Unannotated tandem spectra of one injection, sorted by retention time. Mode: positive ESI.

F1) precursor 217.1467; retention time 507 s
| Mass | I(rel) |
| ---: | ---: |
| 98.9769 | 553 |
| 109.1030 | 190 |
| 112.9905 | 302 |
| 116.9861 | 268 |
| 131.0031 | 1000 |
| 149.0196 | 313 |
| 156.9627 | 224 |
| 165.1223 | 335 |
| 175.1124 | 313 |
| 175.9773 | 363 |
| 181.9865 | 268 |
| 202.1473 | 235 |

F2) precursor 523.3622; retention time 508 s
| Mass | I(rel) |
| ---: | ---: |
| 95.0850 | 313 |
| 108.0826 | 286 |
| 139.1030 | 265 |
| 197.0833 | 308 |
| 205.1208 | 232 |
| 211.0866 | 292 |
| 213.1068 | 276 |
| 223.1528 | 265 |
| 250.9357 | 249 |
| 259.0874 | 238 |
| 263.0652 | 260 |
| 317.9034 | 216 |
| 318.8942 | 303 |
| 335.1205 | 297 |
| 341.2435 | 260 |
| 359.2656 | 286 |
| 387.8205 | 324 |
| 398.2722 | 346 |
| 438.8383 | 378 |
| 499.1070 | 270 |
| 521.3129 | 303 |
| 523.3650 | 1000 |

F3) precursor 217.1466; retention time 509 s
| Mass | I(rel) |
| ---: | ---: |
| 100.9902 | 316 |
| 112.9914 | 419 |
| 131.0039 | 787 |
| 135.1019 | 375 |
| 149.0114 | 1000 |
| 155.0264 | 346 |
| 158.9236 | 294 |
| 161.1013 | 441 |

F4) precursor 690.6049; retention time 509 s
| Mass | I(rel) |
| ---: | ---: |
| 184.0786 | 113 |
| 188.1020 | 123 |
| 194.9338 | 113 |
| 213.1184 | 107 |
| 307.6752 | 117 |
| 329.2372 | 103 |
| 332.2961 | 322 |
| 333.2053 | 115 |
| 381.2972 | 1000 |
| 382.3114 | 182 |
| 383.3342 | 138 |
| 430.9238 | 107 |
| 447.9657 | 138 |
| 460.8454 | 105 |
| 539.8140 | 107 |
| 545.3027 | 103 |
| 567.1794 | 109 |
| 586.3449 | 105 |
| 624.7406 | 111 |
| 657.3856 | 103 |
| 687.7842 | 105 |
| 687.9095 | 111 |

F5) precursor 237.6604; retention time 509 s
| Mass | I(rel) |
| ---: | ---: |
| 95.0889 | 231 |
| 109.1030 | 218 |
| 112.9899 | 521 |
| 128.1138 | 175 |
| 130.8950 | 261 |
| 130.9496 | 248 |
| 131.0034 | 1000 |
| 132.0029 | 218 |
| 149.0171 | 479 |
| 150.1441 | 56 |
| 152.1039 | 90 |
| 152.1824 | 188 |
| 181.1578 | 273 |
| 185.0330 | 192 |
| 193.1386 | 218 |
| 195.1490 | 265 |
| 222.9002 | 167 |
| 236.1229 | 141 |

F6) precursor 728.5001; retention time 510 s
| Mass | I(rel) |
| ---: | ---: |
| 115.0739 | 163 |
| 123.1175 | 193 |
| 164.0091 | 187 |
| 226.9535 | 297 |
| 248.2506 | 172 |
| 282.1305 | 166 |
| 313.2895 | 196 |
| 324.1902 | 208 |
| 337.2765 | 1000 |
| 338.2798 | 184 |
| 339.2879 | 160 |
| 344.1725 | 181 |
| 362.2897 | 178 |
| 392.2856 | 659 |
| 460.2987 | 175 |
| 482.3194 | 163 |
| 521.2993 | 202 |
| 527.0313 | 160 |
| 587.5357 | 234 |
| 589.5458 | 205 |
| 636.7614 | 249 |
| 728.5034 | 306 |

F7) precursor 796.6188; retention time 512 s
| Mass | I(rel) |
| ---: | ---: |
| 120.9870 | 181 |
| 125.0195 | 169 |
| 146.9834 | 143 |
| 149.0949 | 175 |
| 184.0742 | 1000 |
| 185.0764 | 143 |
| 386.2700 | 160 |
| 434.2187 | 149 |
| 478.3284 | 175 |
| 546.8560 | 192 |
| 548.8824 | 152 |
| 608.5801 | 143 |
| 649.7335 | 149 |
| 655.5702 | 189 |
| 656.5670 | 166 |
| 656.6357 | 149 |
| 673.8105 | 181 |
| 729.5562 | 155 |
| 733.5595 | 166 |
| 737.5051 | 184 |
| 794.5330 | 152 |
| 796.6235 | 260 |

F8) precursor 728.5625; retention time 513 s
| Mass | I(rel) |
| ---: | ---: |
| 120.9673 | 270 |
| 135.1227 | 227 |
| 165.0175 | 216 |
| 165.1632 | 212 |
| 184.0727 | 363 |
| 263.2436 | 205 |
| 294.3204 | 353 |
| 307.2983 | 270 |
| 337.2770 | 1000 |
| 338.2801 | 281 |
| 339.2890 | 521 |
| 340.2896 | 219 |
| 369.1557 | 205 |
| 373.2470 | 216 |
| 390.2879 | 219 |
| 392.2978 | 371 |
| 564.3486 | 216 |
| 566.7736 | 219 |
| 587.5380 | 277 |
| 588.5490 | 201 |
| 684.1199 | 212 |
| 725.5125 | 201 |

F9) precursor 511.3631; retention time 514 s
| Mass | I(rel) |
| ---: | ---: |
| 240.9255 | 145 |
| 254.2792 | 245 |
| 260.9391 | 152 |
| 271.1216 | 166 |
| 282.3110 | 176 |
| 288.9268 | 228 |
| 295.1507 | 145 |
| 298.0092 | 159 |
| 326.3258 | 141 |
| 331.2227 | 172 |
| 335.1971 | 200 |
| 342.2221 | 141 |
| 343.7407 | 141 |
| 347.7929 | 159 |
| 370.3114 | 200 |
| 373.7893 | 183 |
| 439.8186 | 172 |
| 441.2681 | 210 |
| 445.7864 | 176 |
| 457.1359 | 172 |
| 469.1754 | 159 |
| 511.3638 | 1000 |

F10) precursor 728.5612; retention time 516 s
| Mass | I(rel) |
| ---: | ---: |
| 135.1274 | 229 |
| 164.0035 | 195 |
| 165.1607 | 233 |
| 173.0956 | 218 |
| 181.0909 | 259 |
| 184.0771 | 214 |
| 185.0736 | 233 |
| 191.7691 | 244 |
| 192.7681 | 207 |
| 263.2353 | 233 |
| 307.2931 | 229 |
| 308.2969 | 237 |
| 337.2762 | 1000 |
| 339.2907 | 492 |
| 362.6914 | 271 |
| 392.2502 | 218 |
| 392.2849 | 507 |
| 393.3025 | 357 |
| 448.3196 | 199 |
| 541.2391 | 199 |
| 570.8586 | 237 |
| 587.5477 | 350 |

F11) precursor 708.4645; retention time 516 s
| Mass | I(rel) |
| ---: | ---: |
| 157.1248 | 325 |
| 158.1293 | 225 |
| 184.0717 | 310 |
| 185.0817 | 260 |
| 205.1436 | 275 |
| 293.1641 | 205 |
| 347.1882 | 235 |
| 373.2431 | 275 |
| 376.9048 | 360 |
| 381.2924 | 255 |
| 439.1469 | 245 |
| 505.2661 | 230 |
| 506.3627 | 215 |
| 528.8491 | 210 |
| 551.7957 | 265 |
| 564.5472 | 425 |
| 607.4367 | 225 |
| 609.7836 | 330 |
| 705.4670 | 290 |
| 706.5327 | 1000 |
| 706.6124 | 210 |
| 708.4546 | 330 |

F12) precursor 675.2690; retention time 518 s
| Mass | I(rel) |
| ---: | ---: |
| 184.0692 | 461 |
| 198.1240 | 208 |
| 200.9520 | 295 |
| 257.1881 | 261 |
| 264.2771 | 208 |
| 266.9108 | 212 |
| 282.2853 | 261 |
| 284.2807 | 232 |
| 318.1412 | 232 |
| 319.2035 | 374 |
| 390.8521 | 199 |
| 404.9047 | 253 |
| 407.1428 | 535 |
| 408.1448 | 361 |
| 459.2873 | 212 |
| 462.2863 | 315 |
| 471.3419 | 220 |
| 474.8006 | 224 |
| 475.2907 | 245 |
| 556.7858 | 315 |
| 560.8035 | 228 |
| 675.2655 | 1000 |

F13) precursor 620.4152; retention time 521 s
| Mass | I(rel) |
| ---: | ---: |
| 115.0803 | 195 |
| 127.1447 | 188 |
| 133.0900 | 253 |
| 205.0894 | 195 |
| 215.7822 | 260 |
| 226.9534 | 291 |
| 278.2163 | 165 |
| 346.8916 | 203 |
| 375.0023 | 188 |
| 376.7155 | 249 |
| 381.2951 | 341 |
| 383.1745 | 264 |
| 429.8710 | 149 |
| 443.2939 | 199 |
| 475.2517 | 169 |
| 504.2109 | 149 |
| 512.7916 | 149 |
| 601.1891 | 222 |
| 617.4249 | 172 |
| 618.4786 | 215 |
| 618.5253 | 238 |
| 620.4085 | 1000 |

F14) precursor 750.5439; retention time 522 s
| Mass | I(rel) |
| ---: | ---: |
| 119.0834 | 244 |
| 164.0091 | 380 |
| 184.0789 | 1000 |
| 225.2209 | 214 |
| 264.9246 | 267 |
| 307.3157 | 226 |
| 335.1825 | 226 |
| 358.3194 | 218 |
| 375.1372 | 248 |
| 390.3093 | 222 |
| 418.3298 | 252 |
| 423.3147 | 214 |
| 441.2054 | 214 |
| 466.3389 | 222 |
| 482.2475 | 222 |
| 595.5516 | 267 |
| 613.5560 | 244 |
| 707.4972 | 233 |
| 742.5618 | 233 |
| 747.5106 | 267 |
| 748.6591 | 222 |
| 750.5377 | 357 |

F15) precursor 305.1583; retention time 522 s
| Mass | I(rel) |
| ---: | ---: |
| 152.9469 | 354 |
| 212.2303 | 440 |
| 305.1556 | 1000 |

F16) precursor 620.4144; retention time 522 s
| Mass | I(rel) |
| ---: | ---: |
| 95.0870 | 136 |
| 139.0537 | 184 |
| 144.0783 | 165 |
| 157.1248 | 147 |
| 185.1169 | 179 |
| 209.1393 | 136 |
| 232.1339 | 168 |
| 278.8990 | 139 |
| 282.2207 | 136 |
| 288.9295 | 141 |
| 367.9178 | 173 |
| 391.2535 | 147 |
| 397.2363 | 163 |
| 460.8668 | 139 |
| 490.4128 | 139 |
| 499.2226 | 168 |
| 534.3163 | 152 |
| 534.7856 | 179 |
| 573.9775 | 157 |
| 589.8392 | 152 |
| 617.9393 | 155 |
| 620.4186 | 1000 |

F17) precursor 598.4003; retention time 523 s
| Mass | I(rel) |
| ---: | ---: |
| 133.0877 | 148 |
| 146.0944 | 100 |
| 173.0983 | 108 |
| 226.9577 | 108 |
| 239.0648 | 144 |
| 252.1036 | 108 |
| 268.1771 | 98 |
| 271.1085 | 124 |
| 316.2060 | 132 |
| 345.2182 | 112 |
| 348.9110 | 102 |
| 392.8929 | 94 |
| 398.8325 | 104 |
| 415.8667 | 116 |
| 432.9257 | 116 |
| 457.0295 | 98 |
| 466.8599 | 108 |
| 497.7962 | 140 |
| 512.3726 | 126 |
| 528.8513 | 98 |
| 596.4164 | 168 |
| 598.4032 | 1000 |

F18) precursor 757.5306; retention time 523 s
| Mass | I(rel) |
| ---: | ---: |
| 153.1020 | 341 |
| 184.0732 | 1000 |
| 337.2772 | 503 |
| 339.2851 | 318 |
| 340.2883 | 335 |
| 357.2352 | 307 |
| 375.2491 | 301 |
| 382.3017 | 289 |
| 390.2150 | 295 |
| 394.2432 | 312 |
| 463.2697 | 295 |
| 488.8671 | 283 |
| 492.3540 | 364 |
| 508.8423 | 330 |
| 600.8134 | 358 |
| 613.5551 | 440 |
| 615.5372 | 301 |
| 662.4572 | 289 |
| 673.3044 | 405 |
| 753.5740 | 301 |
| 755.4486 | 364 |
| 755.6072 | 318 |

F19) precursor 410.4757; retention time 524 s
| Mass | I(rel) |
| ---: | ---: |
| 93.0697 | 219 |
| 107.9606 | 181 |
| 124.9906 | 236 |
| 136.9309 | 201 |
| 158.1944 | 191 |
| 167.0768 | 184 |
| 179.1864 | 142 |
| 184.0867 | 167 |
| 186.2261 | 149 |
| 203.9083 | 264 |
| 207.9150 | 167 |
| 210.9449 | 233 |
| 231.1341 | 198 |
| 243.1098 | 212 |
| 265.2778 | 163 |
| 319.2142 | 135 |
| 320.2070 | 201 |
| 337.2187 | 264 |
| 339.2098 | 139 |
| 359.2505 | 365 |
| 395.1803 | 233 |
| 410.4746 | 1000 |

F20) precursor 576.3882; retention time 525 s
| Mass | I(rel) |
| ---: | ---: |
| 103.0789 | 148 |
| 175.1151 | 117 |
| 177.1117 | 131 |
| 226.9535 | 202 |
| 264.2707 | 119 |
| 267.1254 | 119 |
| 279.1332 | 109 |
| 279.2363 | 109 |
| 313.1627 | 138 |
| 349.3051 | 112 |
| 381.2834 | 114 |
| 395.3069 | 136 |
| 397.2561 | 169 |
| 413.3056 | 109 |
| 421.2453 | 133 |
| 465.2650 | 150 |
| 476.8057 | 126 |
| 514.7991 | 119 |
| 534.1691 | 112 |
| 536.1396 | 107 |
| 574.4401 | 131 |
| 576.3898 | 1000 |

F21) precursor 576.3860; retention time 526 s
| Mass | I(rel) |
| ---: | ---: |
| 195.0990 | 166 |
| 221.1654 | 188 |
| 245.1248 | 137 |
| 261.1803 | 127 |
| 319.2000 | 185 |
| 370.8861 | 124 |
| 385.2537 | 134 |
| 413.2854 | 150 |
| 438.8717 | 124 |
| 442.8038 | 124 |
| 444.3421 | 217 |
| 445.3537 | 169 |
| 447.2667 | 127 |
| 483.3646 | 153 |
| 491.3300 | 127 |
| 499.3471 | 143 |
| 510.7881 | 134 |
| 533.2433 | 166 |
| 545.3630 | 146 |
| 573.3911 | 140 |
| 574.3065 | 156 |
| 576.3903 | 1000 |

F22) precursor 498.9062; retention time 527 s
| Mass | I(rel) |
| ---: | ---: |
| 158.9656 | 1000 |
| 205.0980 | 332 |
| 226.9505 | 250 |
| 234.8982 | 212 |
| 267.0539 | 212 |
| 274.1119 | 202 |
| 274.9627 | 231 |
| 300.8814 | 255 |
| 322.8728 | 255 |
| 324.8750 | 245 |
| 338.8323 | 221 |
| 341.8982 | 289 |
| 344.8485 | 255 |
| 362.8582 | 284 |
| 404.3002 | 236 |
| 414.2124 | 197 |
| 418.7980 | 207 |
| 453.3651 | 274 |
| 455.3463 | 188 |
| 462.1622 | 269 |
| 467.2806 | 269 |
| 479.5392 | 471 |

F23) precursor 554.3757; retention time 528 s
| Mass | I(rel) |
| ---: | ---: |
| 188.0993 | 118 |
| 198.0007 | 90 |
| 200.9587 | 108 |
| 216.9268 | 108 |
| 226.9569 | 125 |
| 277.1451 | 86 |
| 288.9302 | 86 |
| 353.0683 | 110 |
| 357.2314 | 92 |
| 361.7028 | 118 |
| 381.3145 | 92 |
| 393.2086 | 140 |
| 418.9813 | 86 |
| 423.9291 | 116 |
| 438.8592 | 97 |
| 467.2677 | 86 |
| 483.2202 | 101 |
| 488.7967 | 105 |
| 551.3517 | 101 |
| 551.4124 | 108 |
| 552.3615 | 92 |
| 554.3771 | 1000 |

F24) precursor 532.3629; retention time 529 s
| Mass | I(rel) |
| ---: | ---: |
| 123.0402 | 106 |
| 153.0503 | 104 |
| 158.9588 | 116 |
| 188.0966 | 75 |
| 236.1688 | 81 |
| 273.1638 | 80 |
| 306.9216 | 90 |
| 308.9192 | 90 |
| 329.9345 | 87 |
| 389.7866 | 97 |
| 395.2436 | 120 |
| 395.8848 | 78 |
| 396.1106 | 76 |
| 414.3137 | 88 |
| 421.9195 | 75 |
| 446.2824 | 109 |
| 450.8219 | 121 |
| 467.8185 | 104 |
| 470.8409 | 73 |
| 486.8099 | 73 |
| 487.3106 | 111 |
| 532.3613 | 1000 |

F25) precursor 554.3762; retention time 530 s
| Mass | I(rel) |
| ---: | ---: |
| 129.9903 | 138 |
| 144.0807 | 179 |
| 188.1048 | 201 |
| 214.1394 | 192 |
| 216.9401 | 264 |
| 226.9535 | 173 |
| 301.0885 | 151 |
| 330.9040 | 173 |
| 333.1935 | 138 |
| 357.1449 | 145 |
| 366.2248 | 129 |
| 371.8718 | 120 |
| 426.8270 | 239 |
| 431.1924 | 135 |
| 458.8353 | 145 |
| 464.8101 | 141 |
| 480.3851 | 138 |
| 512.5663 | 138 |
| 551.4124 | 123 |
| 552.3241 | 151 |
| 552.3785 | 170 |
| 554.3732 | 1000 |

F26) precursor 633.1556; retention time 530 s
| Mass | I(rel) |
| ---: | ---: |
| 197.0106 | 203 |
| 226.9544 | 585 |
| 292.9870 | 187 |
| 294.9388 | 465 |
| 362.9240 | 365 |
| 367.1700 | 170 |
| 424.2775 | 199 |
| 430.9286 | 212 |
| 453.8102 | 199 |
| 458.8609 | 183 |
| 475.8333 | 257 |
| 482.8572 | 220 |
| 490.8184 | 208 |
| 498.9069 | 195 |
| 505.2303 | 253 |
| 551.7676 | 212 |
| 599.4093 | 241 |
| 615.4879 | 203 |
| 629.6051 | 170 |
| 631.4440 | 220 |
| 631.4941 | 216 |
| 633.1533 | 1000 |

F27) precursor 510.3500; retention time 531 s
| Mass | I(rel) |
| ---: | ---: |
| 149.0706 | 146 |
| 166.0878 | 228 |
| 222.1461 | 199 |
| 271.1118 | 207 |
| 288.9302 | 167 |
| 304.9096 | 276 |
| 308.9122 | 146 |
| 328.2340 | 134 |
| 382.8512 | 211 |
| 393.2046 | 183 |
| 398.2365 | 199 |
| 412.8405 | 187 |
| 415.8423 | 171 |
| 416.8535 | 159 |
| 421.2575 | 179 |
| 422.7907 | 228 |
| 447.8857 | 138 |
| 470.3573 | 159 |
| 481.2710 | 179 |
| 492.5616 | 179 |
| 508.4608 | 207 |
| 510.3517 | 1000 |

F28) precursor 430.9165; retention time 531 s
| Mass | I(rel) |
| ---: | ---: |
| 158.9634 | 872 |
| 164.9893 | 128 |
| 226.9523 | 1000 |
| 231.1432 | 431 |
| 308.2549 | 468 |
| 311.2874 | 477 |
| 343.2722 | 330 |
| 345.2145 | 119 |
| 354.2360 | 349 |
| 360.2584 | 596 |
| 361.2752 | 257 |
| 362.9264 | 339 |
| 365.1174 | 376 |
| 373.0663 | 266 |
| 374.0818 | 266 |
| 385.2967 | 477 |
| 428.3497 | 293 |
| 429.1986 | 449 |
| 429.3173 | 569 |

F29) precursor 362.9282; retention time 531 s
| Mass | I(rel) |
| ---: | ---: |
| 127.1470 | 189 |
| 135.0117 | 257 |
| 154.1257 | 272 |
| 158.9649 | 1000 |
| 168.8462 | 141 |
| 205.1464 | 277 |
| 212.0592 | 316 |
| 226.9592 | 209 |
| 263.1653 | 272 |
| 267.2686 | 150 |
| 283.8681 | 248 |
| 285.2849 | 364 |
| 294.9285 | 248 |
| 300.8883 | 194 |
| 323.2219 | 403 |
| 323.2524 | 228 |
| 341.2370 | 379 |
| 342.2405 | 296 |
| 359.2649 | 510 |
| 360.2621 | 194 |
| 360.2999 | 58 |
| 361.1769 | 238 |

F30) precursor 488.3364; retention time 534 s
| Mass | I(rel) |
| ---: | ---: |
| 201.9634 | 180 |
| 226.9505 | 152 |
| 262.9039 | 290 |
| 279.0900 | 166 |
| 308.8982 | 217 |
| 321.8973 | 161 |
| 330.8823 | 124 |
| 331.2082 | 203 |
| 331.2734 | 235 |
| 341.2398 | 502 |
| 342.2405 | 129 |
| 354.2997 | 272 |
| 359.2505 | 124 |
| 362.8658 | 134 |
| 364.2546 | 180 |
| 398.8811 | 267 |
| 417.3372 | 203 |
| 417.8781 | 240 |
| 457.1827 | 166 |
| 460.3670 | 217 |
| 471.2987 | 147 |
| 488.3369 | 1000 |

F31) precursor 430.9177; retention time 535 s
| Mass | I(rel) |
| ---: | ---: |
| 90.9754 | 64 |
| 111.0784 | 193 |
| 158.9659 | 1000 |
| 160.9750 | 42 |
| 165.0891 | 155 |
| 208.0672 | 163 |
| 219.0630 | 170 |
| 225.7827 | 155 |
| 226.9580 | 413 |
| 281.1585 | 239 |
| 300.8917 | 144 |
| 311.2878 | 235 |
| 337.1968 | 151 |
| 428.3332 | 80 |

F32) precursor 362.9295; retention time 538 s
| Mass | I(rel) |
| ---: | ---: |
| 90.9773 | 366 |
| 131.0020 | 720 |
| 158.9613 | 441 |
| 159.9716 | 559 |
| 189.0203 | 473 |
| 226.9533 | 1000 |
| 271.1249 | 419 |
| 297.1817 | 516 |
| 344.2316 | 387 |

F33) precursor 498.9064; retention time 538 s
| Mass | I(rel) |
| ---: | ---: |
| 129.9880 | 164 |
| 155.8104 | 156 |
| 158.9659 | 1000 |
| 159.0566 | 119 |
| 226.1836 | 186 |
| 226.9504 | 666 |
| 300.8779 | 208 |
| 320.8626 | 167 |
| 322.8679 | 193 |
| 323.2305 | 115 |
| 325.8658 | 141 |
| 340.8719 | 141 |
| 362.8544 | 193 |
| 369.1863 | 145 |
| 382.2945 | 160 |
| 397.1689 | 141 |
| 397.2601 | 197 |
| 406.1711 | 141 |
| 406.8694 | 167 |
| 450.3277 | 130 |
| 454.7816 | 156 |
| 496.2477 | 227 |

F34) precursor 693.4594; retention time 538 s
| Mass | I(rel) |
| ---: | ---: |
| 111.0805 | 248 |
| 129.0797 | 292 |
| 176.9343 | 252 |
| 184.0723 | 1000 |
| 188.1048 | 257 |
| 200.9508 | 272 |
| 221.1387 | 297 |
| 223.1053 | 267 |
| 223.2093 | 277 |
| 286.0619 | 262 |
| 308.1990 | 292 |
| 311.2778 | 262 |
| 329.1866 | 262 |
| 362.9150 | 327 |
| 367.2119 | 346 |
| 382.1467 | 252 |
| 385.2731 | 426 |
| 512.7961 | 366 |
| 564.7836 | 302 |
| 593.3535 | 332 |
| 600.3598 | 346 |
| 693.4632 | 921 |

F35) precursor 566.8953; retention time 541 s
| Mass | I(rel) |
| ---: | ---: |
| 158.9621 | 312 |
| 179.9731 | 175 |
| 182.8897 | 156 |
| 222.9210 | 175 |
| 226.9514 | 1000 |
| 227.9470 | 162 |
| 236.2024 | 150 |
| 237.1485 | 143 |
| 278.8972 | 162 |
| 281.1352 | 194 |
| 294.8772 | 178 |
| 325.1871 | 159 |
| 362.9340 | 143 |
| 379.2925 | 143 |
| 395.1605 | 162 |
| 414.8607 | 182 |
| 417.3127 | 172 |
| 418.2524 | 182 |
| 430.8605 | 283 |
| 470.3487 | 159 |
| 496.3039 | 261 |
| 564.3533 | 188 |

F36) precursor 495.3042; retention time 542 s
| Mass | I(rel) |
| ---: | ---: |
| 111.0385 | 138 |
| 117.0593 | 104 |
| 121.1030 | 99 |
| 158.9653 | 145 |
| 184.9626 | 63 |
| 208.0786 | 155 |
| 220.0096 | 63 |
| 220.9320 | 99 |
| 226.9529 | 121 |
| 237.1148 | 140 |
| 241.9197 | 87 |
| 242.9236 | 104 |
| 294.0952 | 145 |
| 295.1917 | 82 |
| 344.8448 | 143 |
| 359.1524 | 116 |
| 381.2874 | 116 |
| 400.8621 | 111 |
| 428.8606 | 114 |
| 430.8329 | 116 |
| 474.8006 | 85 |
| 495.2997 | 1000 |

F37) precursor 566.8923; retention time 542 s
| Mass | I(rel) |
| ---: | ---: |
| 129.9880 | 153 |
| 151.1040 | 199 |
| 173.0721 | 150 |
| 190.9267 | 139 |
| 205.0866 | 182 |
| 206.0853 | 139 |
| 226.9507 | 1000 |
| 227.9494 | 145 |
| 233.1810 | 188 |
| 248.9064 | 130 |
| 254.1110 | 179 |
| 279.9118 | 133 |
| 294.9388 | 133 |
| 306.9007 | 142 |
| 324.8642 | 173 |
| 337.1748 | 153 |
| 390.8600 | 130 |
| 405.8744 | 130 |
| 407.2347 | 136 |
| 420.8083 | 127 |
| 431.1841 | 145 |
| 483.7847 | 150 |

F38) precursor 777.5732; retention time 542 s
| Mass | I(rel) |
| ---: | ---: |
| 184.0749 | 1000 |
| 185.0798 | 158 |
| 186.0787 | 103 |
| 197.0777 | 95 |
| 211.1126 | 113 |
| 242.9236 | 95 |
| 364.9387 | 113 |
| 387.2955 | 148 |
| 391.2811 | 119 |
| 393.3055 | 189 |
| 393.3329 | 148 |
| 598.4936 | 95 |
| 660.7321 | 109 |
| 707.7926 | 101 |
| 721.5029 | 109 |
| 733.5488 | 118 |
| 774.2390 | 116 |
| 774.6507 | 184 |
| 775.5712 | 172 |
| 775.6314 | 141 |
| 775.6794 | 96 |
| 777.5753 | 267 |

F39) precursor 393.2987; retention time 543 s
| Mass | I(rel) |
| ---: | ---: |
| 109.1113 | 477 |
| 123.9448 | 532 |
| 124.9950 | 560 |
| 149.0230 | 1000 |
| 150.0269 | 449 |
| 184.0867 | 532 |
| 223.9741 | 404 |
| 247.1230 | 468 |
| 253.1348 | 422 |
| 281.1385 | 504 |
| 295.1917 | 578 |
| 303.1711 | 413 |
| 334.2285 | 321 |
| 390.2975 | 284 |
| 393.2993 | 312 |

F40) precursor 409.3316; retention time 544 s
| Mass | I(rel) |
| ---: | ---: |
| 91.0571 | 536 |
| 109.1031 | 573 |
| 135.0078 | 882 |
| 146.1064 | 600 |
| 163.1132 | 473 |
| 184.0732 | 1000 |
| 186.0794 | 318 |
| 189.0121 | 473 |
| 190.9762 | 473 |
| 193.2050 | 509 |
| 244.9285 | 536 |
| 259.1804 | 582 |
| 260.8684 | 455 |
| 314.2167 | 336 |
| 324.3371 | 545 |
| 324.8750 | 345 |
| 331.2082 | 418 |
| 340.2222 | 336 |
| 341.2472 | 573 |
| 357.2427 | 491 |
| 385.0311 | 491 |
| 407.3432 | 491 |

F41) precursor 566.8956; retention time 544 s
| Mass | I(rel) |
| ---: | ---: |
| 90.9773 | 262 |
| 117.0894 | 236 |
| 139.0866 | 169 |
| 140.1401 | 196 |
| 158.9639 | 733 |
| 181.0775 | 182 |
| 193.0777 | 178 |
| 226.9540 | 1000 |
| 238.9171 | 196 |
| 257.1689 | 258 |
| 295.1507 | 244 |
| 300.8883 | 173 |
| 321.8509 | 178 |
| 322.8803 | 236 |
| 323.8785 | 284 |
| 371.1736 | 218 |
| 371.2733 | 213 |
| 390.8553 | 227 |
| 407.3191 | 218 |
| 433.2115 | 191 |
| 458.8566 | 271 |
| 510.1765 | 222 |

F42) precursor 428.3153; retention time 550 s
| Mass | I(rel) |
| ---: | ---: |
| 90.9754 | 241 |
| 158.9666 | 1000 |
| 162.9836 | 186 |
| 173.0092 | 209 |
| 226.9505 | 223 |
| 233.0868 | 127 |
| 248.9347 | 218 |
| 385.1756 | 218 |
| 402.2220 | 273 |
| 402.3297 | 295 |

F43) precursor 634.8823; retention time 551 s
| Mass | I(rel) |
| ---: | ---: |
| 108.0867 | 115 |
| 115.0739 | 115 |
| 158.9654 | 130 |
| 162.0525 | 110 |
| 226.9521 | 1000 |
| 226.9835 | 130 |
| 245.0905 | 104 |
| 262.1042 | 175 |
| 300.8952 | 121 |
| 301.1435 | 151 |
| 342.9367 | 102 |
| 354.2061 | 97 |
| 362.8695 | 115 |
| 362.9188 | 102 |
| 384.2348 | 108 |
| 410.2766 | 110 |
| 460.8283 | 125 |
| 480.3589 | 100 |
| 528.3113 | 117 |
| 581.2574 | 102 |
| 632.1945 | 113 |
| 633.2358 | 113 |

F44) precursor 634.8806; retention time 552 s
| Mass | I(rel) |
| ---: | ---: |
| 135.0025 | 117 |
| 158.9642 | 295 |
| 166.0853 | 134 |
| 190.9295 | 125 |
| 195.0962 | 156 |
| 226.8456 | 120 |
| 226.9542 | 1000 |
| 228.9487 | 122 |
| 242.9236 | 108 |
| 294.9456 | 137 |
| 297.1749 | 120 |
| 298.1741 | 108 |
| 301.1438 | 101 |
| 319.1573 | 137 |
| 362.9037 | 98 |
| 390.8639 | 182 |
| 405.2291 | 122 |
| 430.3745 | 98 |
| 439.5140 | 115 |
| 540.6512 | 96 |
| 581.3773 | 130 |
| 621.2832 | 98 |

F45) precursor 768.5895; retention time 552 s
| Mass | I(rel) |
| ---: | ---: |
| 148.9880 | 138 |
| 158.9638 | 143 |
| 183.9652 | 135 |
| 184.0737 | 1000 |
| 184.1002 | 181 |
| 185.0763 | 408 |
| 226.9502 | 237 |
| 270.9709 | 166 |
| 352.9150 | 135 |
| 362.9308 | 283 |
| 379.3467 | 153 |
| 409.3352 | 156 |
| 420.2288 | 184 |
| 420.2614 | 163 |
| 629.5601 | 250 |
| 698.4519 | 140 |
| 706.4833 | 168 |
| 707.5041 | 334 |
| 710.5323 | 133 |
| 765.5526 | 151 |
| 766.5702 | 209 |
| 766.7700 | 161 |

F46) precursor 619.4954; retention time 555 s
| Mass | I(rel) |
| ---: | ---: |
| 166.0878 | 409 |
| 226.9475 | 296 |
| 284.1163 | 271 |
| 293.1369 | 271 |
| 339.2515 | 679 |
| 340.2489 | 333 |
| 341.2692 | 277 |
| 342.2626 | 434 |
| 345.9581 | 296 |
| 353.2366 | 346 |
| 356.9118 | 308 |
| 377.0864 | 314 |
| 397.8513 | 308 |
| 427.1766 | 346 |
| 432.8553 | 377 |
| 433.2488 | 277 |
| 471.7828 | 327 |
| 529.3640 | 390 |
| 616.5598 | 296 |
| 617.4496 | 296 |
| 617.5238 | 289 |
| 619.4935 | 1000 |

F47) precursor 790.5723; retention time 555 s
| Mass | I(rel) |
| ---: | ---: |
| 104.1018 | 84 |
| 125.0073 | 86 |
| 127.0056 | 76 |
| 135.1181 | 87 |
| 184.0753 | 1000 |
| 186.0767 | 158 |
| 200.9578 | 115 |
| 226.9519 | 127 |
| 352.2984 | 79 |
| 362.9314 | 74 |
| 425.3932 | 79 |
| 518.9119 | 83 |
| 554.7918 | 82 |
| 560.8035 | 87 |
| 599.2875 | 78 |
| 604.5389 | 144 |
| 605.5507 | 143 |
| 606.5564 | 159 |
| 609.4150 | 79 |
| 731.5048 | 87 |
| 788.6215 | 82 |
| 790.5780 | 191 |

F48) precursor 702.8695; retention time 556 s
| Mass | I(rel) |
| ---: | ---: |
| 158.9668 | 344 |
| 162.0449 | 196 |
| 184.0787 | 547 |
| 226.9529 | 1000 |
| 266.2901 | 225 |
| 305.1078 | 174 |
| 311.2673 | 188 |
| 339.2973 | 174 |
| 344.1429 | 272 |
| 360.2130 | 290 |
| 360.3301 | 188 |
| 361.3265 | 203 |
| 362.9252 | 268 |
| 438.4977 | 177 |
| 518.8212 | 185 |
| 544.3132 | 177 |
| 550.8144 | 210 |
| 551.3003 | 232 |
| 567.4069 | 181 |
| 577.5065 | 203 |
| 646.5920 | 217 |
| 671.9572 | 177 |

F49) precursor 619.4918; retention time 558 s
| Mass | I(rel) |
| ---: | ---: |
| 117.0916 | 241 |
| 140.9564 | 201 |
| 158.9638 | 263 |
| 181.0855 | 241 |
| 219.1455 | 219 |
| 233.1810 | 277 |
| 263.1331 | 277 |
| 318.1661 | 219 |
| 323.2234 | 223 |
| 339.2547 | 1000 |
| 340.2563 | 428 |
| 341.2595 | 263 |
| 341.3685 | 237 |
| 349.8596 | 223 |
| 363.2108 | 223 |
| 381.2329 | 210 |
| 398.8985 | 223 |
| 502.3446 | 254 |
| 561.3315 | 277 |
| 607.0051 | 210 |
| 617.4545 | 268 |
| 619.5009 | 629 |

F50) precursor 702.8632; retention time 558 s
| Mass | I(rel) |
| ---: | ---: |
| 177.1144 | 150 |
| 216.9268 | 96 |
| 226.9519 | 1000 |
| 294.3170 | 92 |
| 294.9456 | 92 |
| 313.2891 | 111 |
| 314.2766 | 104 |
| 329.2516 | 111 |
| 339.2794 | 102 |
| 340.2956 | 104 |
| 362.9300 | 271 |
| 364.2660 | 102 |
| 373.7354 | 90 |
| 456.8168 | 96 |
| 522.8954 | 92 |
| 552.7686 | 102 |
| 563.5402 | 106 |
| 564.5850 | 98 |
| 571.3438 | 96 |
| 634.8895 | 100 |
| 658.4167 | 107 |
| 663.4462 | 98 |

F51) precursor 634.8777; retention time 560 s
| Mass | I(rel) |
| ---: | ---: |
| 135.0048 | 99 |
| 149.0949 | 111 |
| 158.9626 | 273 |
| 159.9716 | 129 |
| 177.1144 | 95 |
| 222.8853 | 147 |
| 226.9545 | 1000 |
| 269.1329 | 88 |
| 277.1716 | 108 |
| 294.9456 | 99 |
| 309.2831 | 117 |
| 320.8733 | 138 |
| 341.1589 | 81 |
| 362.9268 | 212 |
| 379.1685 | 131 |
| 386.9313 | 122 |
| 418.2484 | 120 |
| 461.3668 | 124 |
| 595.4448 | 93 |
| 597.1019 | 83 |
| 632.4197 | 129 |
| 632.6950 | 93 |

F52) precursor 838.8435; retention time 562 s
| Mass | I(rel) |
| ---: | ---: |
| 146.9801 | 401 |
| 176.0961 | 368 |
| 184.0735 | 737 |
| 208.0024 | 533 |
| 226.9531 | 1000 |
| 294.9434 | 415 |
| 314.0826 | 408 |
| 362.9299 | 631 |
| 376.8893 | 375 |
| 378.9282 | 335 |
| 430.9232 | 849 |
| 433.8413 | 342 |
| 478.4285 | 441 |
| 557.2979 | 342 |
| 696.6595 | 382 |
| 748.7463 | 342 |
| 767.6520 | 335 |
| 773.5303 | 375 |
| 776.5939 | 382 |
| 835.5635 | 349 |
| 836.5131 | 349 |
| 836.6690 | 540 |

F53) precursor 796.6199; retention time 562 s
| Mass | I(rel) |
| ---: | ---: |
| 172.1230 | 401 |
| 184.0743 | 1000 |
| 226.9534 | 322 |
| 234.0814 | 395 |
| 382.3140 | 316 |
| 429.2976 | 289 |
| 457.1997 | 322 |
| 459.8974 | 322 |
| 488.3524 | 322 |
| 526.8440 | 526 |
| 607.5519 | 289 |
| 614.4958 | 342 |
| 687.7581 | 388 |
| 704.3235 | 336 |
| 705.7662 | 362 |
| 710.2197 | 296 |
| 731.4481 | 342 |
| 737.5273 | 461 |
| 780.5601 | 599 |
| 794.4040 | 382 |
| 794.6095 | 974 |
| 795.1154 | 309 |

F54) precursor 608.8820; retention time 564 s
| Mass | I(rel) |
| ---: | ---: |
| 158.9738 | 241 |
| 177.1223 | 281 |
| 200.9538 | 1000 |
| 214.1365 | 246 |
| 216.9209 | 215 |
| 226.9505 | 219 |
| 269.1394 | 197 |
| 270.9752 | 206 |
| 280.1783 | 259 |
| 293.1403 | 197 |
| 335.2809 | 237 |
| 336.9281 | 465 |
| 389.7433 | 219 |
| 404.9178 | 364 |
| 405.6980 | 228 |
| 406.9577 | 202 |
| 472.9097 | 351 |
| 491.8109 | 272 |
| 539.3101 | 285 |
| 540.3412 | 206 |
| 605.4175 | 294 |
| 606.5687 | 237 |

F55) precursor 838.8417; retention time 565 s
| Mass | I(rel) |
| ---: | ---: |
| 158.9613 | 226 |
| 184.0734 | 428 |
| 185.0736 | 195 |
| 207.9983 | 229 |
| 294.9406 | 267 |
| 297.0239 | 184 |
| 362.9308 | 440 |
| 362.9795 | 244 |
| 430.9177 | 1000 |
| 432.9216 | 244 |
| 498.8847 | 188 |
| 566.8849 | 229 |
| 590.8063 | 192 |
| 709.5410 | 203 |
| 737.5051 | 188 |
| 744.7490 | 188 |
| 750.5281 | 211 |
| 772.5377 | 199 |
| 778.6033 | 417 |
| 836.6284 | 290 |
| 836.6936 | 211 |
| 837.0754 | 199 |

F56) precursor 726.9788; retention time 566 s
| Mass | I(rel) |
| ---: | ---: |
| 158.9638 | 581 |
| 226.9559 | 1000 |
| 237.1669 | 469 |
| 265.1449 | 469 |
| 337.2754 | 719 |
| 361.2739 | 331 |
| 364.9729 | 337 |
| 392.2965 | 700 |
| 393.3033 | 438 |
| 413.2570 | 337 |
| 460.2859 | 337 |
| 524.8314 | 337 |
| 526.8257 | 337 |
| 587.5500 | 369 |
| 588.5386 | 488 |
| 589.5591 | 400 |
| 606.2993 | 481 |
| 681.3326 | 375 |
| 687.4502 | 356 |
| 712.8050 | 344 |
| 724.5436 | 444 |
| 724.9658 | 413 |

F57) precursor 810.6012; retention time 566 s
| Mass | I(rel) |
| ---: | ---: |
| 146.9834 | 156 |
| 150.1319 | 93 |
| 184.0745 | 1000 |
| 185.0709 | 91 |
| 207.9979 | 207 |
| 226.9453 | 100 |
| 308.9507 | 108 |
| 345.2995 | 104 |
| 362.9226 | 91 |
| 363.1312 | 104 |
| 404.9064 | 116 |
| 603.5826 | 102 |
| 616.4955 | 107 |
| 621.8042 | 91 |
| 625.5204 | 88 |
| 627.5332 | 132 |
| 637.2737 | 94 |
| 669.6223 | 136 |
| 741.5516 | 120 |
| 751.5477 | 204 |
| 808.6066 | 217 |
| 810.6016 | 142 |

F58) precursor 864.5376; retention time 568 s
| Mass | I(rel) |
| ---: | ---: |
| 106.9558 | 288 |
| 158.9638 | 315 |
| 184.0813 | 304 |
| 207.9998 | 288 |
| 215.7880 | 315 |
| 226.9506 | 853 |
| 362.9167 | 342 |
| 415.1812 | 321 |
| 490.4920 | 293 |
| 565.2898 | 272 |
| 675.5475 | 348 |
| 677.3902 | 288 |
| 692.9349 | 332 |
| 708.7036 | 364 |
| 734.7836 | 299 |
| 737.4717 | 576 |
| 766.5717 | 304 |
| 796.5555 | 1000 |
| 796.6270 | 272 |
| 797.5427 | 511 |
| 798.5567 | 554 |
| 862.6046 | 288 |

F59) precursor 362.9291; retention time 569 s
| Mass | I(rel) |
| ---: | ---: |
| 90.9750 | 674 |
| 123.1175 | 758 |
| 157.8641 | 189 |
| 158.9627 | 1000 |
| 193.0860 | 705 |
| 226.9498 | 579 |
| 230.0703 | 274 |
| 232.0639 | 694 |
| 240.0629 | 474 |
| 277.2246 | 632 |
| 282.8822 | 674 |
| 303.1953 | 316 |
| 345.2330 | 316 |
| 347.1660 | 474 |
| 361.2828 | 263 |

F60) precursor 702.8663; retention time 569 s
| Mass | I(rel) |
| ---: | ---: |
| 144.0807 | 142 |
| 148.9637 | 140 |
| 158.9644 | 166 |
| 200.9578 | 129 |
| 226.9540 | 1000 |
| 227.9575 | 259 |
| 294.9370 | 137 |
| 336.9337 | 150 |
| 339.2918 | 148 |
| 340.2993 | 142 |
| 362.9301 | 390 |
| 397.2244 | 132 |
| 430.9151 | 153 |
| 432.8553 | 148 |
| 446.7828 | 193 |
| 495.9906 | 187 |
| 516.4622 | 142 |
| 564.6796 | 166 |
| 572.2813 | 187 |
| 590.8015 | 142 |
| 641.5060 | 174 |
| 664.7797 | 127 |

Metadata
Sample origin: Homo sapiens
Instrument: maXis
Preparation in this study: Mucus samples analysed by UPLC-MS/MS on a maXis QTOF instrument.
Run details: material: sinus mucus
Title: CF sinusitis samples
MassIVE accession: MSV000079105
